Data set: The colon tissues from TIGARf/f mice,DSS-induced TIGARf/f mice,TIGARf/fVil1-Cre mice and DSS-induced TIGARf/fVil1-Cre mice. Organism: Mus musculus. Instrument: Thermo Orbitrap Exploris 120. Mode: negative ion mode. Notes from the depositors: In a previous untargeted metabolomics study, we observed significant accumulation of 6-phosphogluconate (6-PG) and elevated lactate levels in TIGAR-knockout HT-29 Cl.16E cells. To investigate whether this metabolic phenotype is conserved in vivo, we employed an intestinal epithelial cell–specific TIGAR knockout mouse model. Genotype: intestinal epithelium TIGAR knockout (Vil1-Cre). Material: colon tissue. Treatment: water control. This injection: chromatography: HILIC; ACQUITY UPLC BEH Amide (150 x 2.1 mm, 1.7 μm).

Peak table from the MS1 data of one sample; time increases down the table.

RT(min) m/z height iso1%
0.87 79.9575 1.9e5 -
0.88 558.2600 8.7e5 39
0.88 391.1764 5.6e5 -
0.88 429.1532 4.6e5 -
0.88 479.3196 4.2e5 -
0.88 571.2592 3.3e5 -
0.88 394.1510 3.1e5 -
0.88 457.2503 3.1e5 -
0.88 573.2079 2.7e5 -
0.88 96.9604 2.3e5 -
0.88 645.2845 2.3e5 -
0.88 118.3218 2.2e5 -
0.88 366.0987 2.1e5 -
0.88 323.1064 1.9e5 -
0.88 363.1240 1.9e5 -
0.88 523.2632 1.8e5 -
0.88 531.2413 1.6e5 -
0.88 79.9562 1.6e5 -
0.88 979.2275 1.3e5 -
0.88 468.3012 1.1e6 -
0.88 550.2819 8.6e5 30
0.88 629.3105 6.7e5 27
0.88 477.3041 5.3e5 44
0.88 854.1774 4.2e5 -
0.88 641.0896 3.6e5 -
0.88 563.2805 3.5e5 -
0.88 851.2019 3.4e5 -
0.88 96.9584 1.8e5 -
0.88 269.2119 1.7e5 -
0.89 915.5986 9.2e5 55
0.89 363.0175 9.2e5 26
0.89 224.0215 5.3e5 -
0.89 790.1650 5.1e5 -
0.89 726.1524 4.6e5 -
0.89 787.1906 4.4e5 -
0.89 548.2662 3.1e5 -
0.89 285.1344 3.1e5 -
0.89 937.5795 2.4e5 -
0.89 723.1788 6.0e5 32
0.89 333.0076 6.0e5 -
